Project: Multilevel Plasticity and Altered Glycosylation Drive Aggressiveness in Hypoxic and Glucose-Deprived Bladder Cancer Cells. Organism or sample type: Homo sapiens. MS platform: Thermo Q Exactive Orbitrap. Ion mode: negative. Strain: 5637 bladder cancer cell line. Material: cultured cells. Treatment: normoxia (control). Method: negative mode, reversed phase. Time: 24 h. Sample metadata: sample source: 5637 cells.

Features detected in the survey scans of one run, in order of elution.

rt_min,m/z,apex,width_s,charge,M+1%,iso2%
8.40,313.239,7.6e4,11,-,-,-
8.40,199.805,7.3e4,29,-,-,-
8.42,291.161,9.4e4,11,-,-,-
8.42,537.369,7.4e4,9,-,-,-
8.42,191.843,4.8e4,17,-,-,-
8.44,159.845,2.6e5,44,-,-,-
8.44,249.154,2.2e5,16,-,-,-
8.44,319.192,5.5e4,19,-,-,-
8.44,280.984,4.5e4,11,-,-,-
8.46,277.145,5.3e5,7,1,15,-
8.46,345.244,3.0e5,8,1,21,-
8.46,209.870,8.3e4,83,-,-,-
8.46,173.885,5.2e4,49,-,-,-
8.46,117.019,4.9e4,23,-,-,-
8.48,742.542,3.1e5,124,-,-,-
8.48,343.171,2.3e5,5,-,-,-
8.48,173.926,1.7e5,38,-,-,-
8.51,201.849,3.0e5,136,-,-,-
8.51,554.348,1.1e5,7,-,-,-
8.51,134.046,1.0e5,199,-,-,-
8.51,749.537,5.2e4,77,-,-,-
8.53,182.981,9.6e4,16,-,-,-
8.53,174.949,7.7e4,30,-,-,-
8.55,271.229,4.8e5,5,1,19,-
8.55,235.171,1.3e5,5,-,-,-
8.55,277.182,1.3e5,13,-,-,-
8.55,592.364,8.1e4,13,-,-,-
8.55,270.216,8.0e4,8,-,-,-
8.57,297.244,4.8e5,24,1,21,-
8.57,552.369,1.5e5,9,-,-,-
8.57,504.311,8.2e4,8,-,-,-
8.57,321.244,6.9e4,12,-,-,-
8.57,276.925,5.5e4,34,-,-,-
8.57,807.589,5.4e4,151,-,-,-
8.57,264.161,4.5e4,15,-,-,-
8.57,130.050,4.4e4,104,-,-,-
8.62,315.041,6.6e4,12,-,-,-
8.64,243.197,1.3e5,8,-,-,-
8.64,163.897,1.3e5,42,-,-,-
8.64,550.353,1.0e5,13,1,35,-
8.64,343.229,9.8e4,5,-,-,-
8.66,198.908,1.6e5,153,-,-,-
8.66,171.947,1.2e5,57,-,-,-
8.66,146.971,6.4e4,70,-,-,-
8.66,131.988,4.6e4,69,-,-,-
8.69,132.991,4.9e5,183,-,-,-
8.69,129.991,4.8e5,101,-,-,-
8.69,197.963,3.7e5,70,-,-,-
8.69,177.903,9.6e4,34,-,-,-
8.69,261.187,6.8e4,22,-,-,-
8.69,104.953,6.0e4,95,-,-,-
8.69,165.894,5.2e4,28,-,-,-
8.69,492.311,4.8e4,7,-,-,-
8.69,394.932,4.4e4,11,-,-,-
8.71,155.021,6.9e4,175,-,-,-
8.73,830.595,4.1e5,134,1,49,29
8.73,750.532,2.3e5,133,1,48,-
8.73,224.856,5.1e4,59,-,-,-
8.73,319.229,4.7e4,18,-,-,-
8.75,776.547,4.0e5,151,-,-,-
8.75,802.564,2.0e5,131,1,52,-
8.75,166.993,1.8e5,175,-,-,-
8.75,778.562,1.6e5,152,1,59,22
8.75,790.562,1.4e5,129,-,-,-
8.75,203.846,1.2e5,139,-,-,-
8.75,828.579,1.1e5,136,1,52,-
8.75,790.600,8.6e4,113,-,-,-
8.75,852.579,7.8e4,122,-,-,-
8.75,854.595,7.1e4,121,-,-,-
8.75,744.554,6.3e4,97,-,-,-
8.75,145.923,5.7e4,46,-,-,-
8.75,775.600,5.3e4,47,-,-,-
8.75,836.584,5.0e4,81,-,-,-
8.78,165.040,6.6e5,5,-,-,-
8.78,329.129,5.2e5,5,-,-,-
8.78,144.923,5.1e5,54,-,-,-
8.78,205.160,2.1e5,7,-,-,-
8.78,267.159,2.0e5,5,-,-,-
8.78,313.152,1.5e5,5,-,-,-
8.78,346.119,1.4e5,5,-,-,-
8.78,344.105,1.1e5,5,-,-,-
8.78,318.070,9.7e4,5,-,-,-
8.78,319.100,9.1e4,5,-,-,-
8.78,623.382,7.9e4,5,-,-,-
8.78,328.099,7.8e4,5,-,-,-
8.78,222.856,5.7e4,61,-,-,-
8.78,883.538,5.5e4,128,-,-,-
8.78,760.552,4.5e4,77,-,-,-
8.80,450.300,2.4e5,8,1,24,-
8.80,886.556,6.8e4,122,-,-,-
8.80,580.364,6.5e4,9,-,-,-
8.82,347.173,6.4e5,5,1,16,-
8.82,257.213,1.2e5,7,-,-,-
8.82,261.150,1.1e5,7,-,-,-
8.84,317.213,9.2e4,5,-,-,-
8.84,132.995,8.3e4,110,-,-,-
8.84,826.563,6.2e4,141,-,-,-
8.84,168.002,5.0e4,70,-,-,-
8.87,271.229,2.9e5,7,1,17,-
8.87,229.970,1.6e5,50,-,-,-
